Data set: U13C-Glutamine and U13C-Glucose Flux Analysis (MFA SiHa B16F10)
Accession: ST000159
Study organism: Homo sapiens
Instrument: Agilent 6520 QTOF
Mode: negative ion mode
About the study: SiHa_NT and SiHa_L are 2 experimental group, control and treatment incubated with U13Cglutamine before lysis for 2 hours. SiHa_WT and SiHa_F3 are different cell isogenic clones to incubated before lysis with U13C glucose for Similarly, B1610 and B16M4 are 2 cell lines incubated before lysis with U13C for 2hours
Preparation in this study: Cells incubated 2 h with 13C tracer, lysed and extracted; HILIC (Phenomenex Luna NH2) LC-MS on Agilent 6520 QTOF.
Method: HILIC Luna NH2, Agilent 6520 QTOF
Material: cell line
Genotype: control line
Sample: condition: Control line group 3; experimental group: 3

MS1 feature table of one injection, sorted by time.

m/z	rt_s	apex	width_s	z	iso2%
134.047	1154	2.3e3	22	-	-
177.042	1154	1.2e3	7	-	-
294.887	1155	1.7e3	27	-	-
503.994	1155	1.5e3	18	1	-
230.906	1155	1.4e3	12	-	-
469.985	1155	1.1e3	21	-	-
195.031	1155	1.0e3	34	-	-
346.056	1156	3.3e3	23	-	-
230.860	1156	3.2e3	227	-	-
196.908	1156	3.0e3	26	-	-
255.233	1157	1.1e3	47	-	-
285.099	1159	1.2e3	27	-	-
177.039	1160	1.2e3	6	-	-
956.980	1160	1.2e3	8	-	-
150.943	1161	2.5e3	282	-	-
293.890	1161	1.6e3	57	-	-
155.060	1161	1.1e3	80	-	-
368.851	1161	1.1e3	12	-	-
352.853	1162	2.1e3	8	-	-
294.880	1162	1.5e3	6	-	-
233.046	1162	1.4e3	42	-	-
475.303	1162	1.1e3	61	-	-
176.924	1164	1.9e3	12	-	-
250.872	1164	1.3e3	24	-	-
866.361	1164	1.0e3	10	1	-
192.952	1165	2.8e3	83	-	-
430.809	1165	1.1e3	7	-	-
308.836	1166	2.9e3	114	-	-
196.994	1166	1.6e3	87	-	-
358.801	1166	1.3e3	40	-	-
392.795	1167	1.1e3	13	-	-
354.845	1168	1.1e3	29	-	-
254.884	1169	2.5e3	9	-	-
461.285	1169	1.1e3	12	-	-
310.891	1170	3.1e3	26	-	-
348.834	1170	1.7e3	8	-	-
134.934	1170	1.7e3	172	-	-
433.294	1171	2.1e3	99	-	-
152.935	1171	1.2e3	36	-	-
312.842	1171	1.1e3	19	-	-
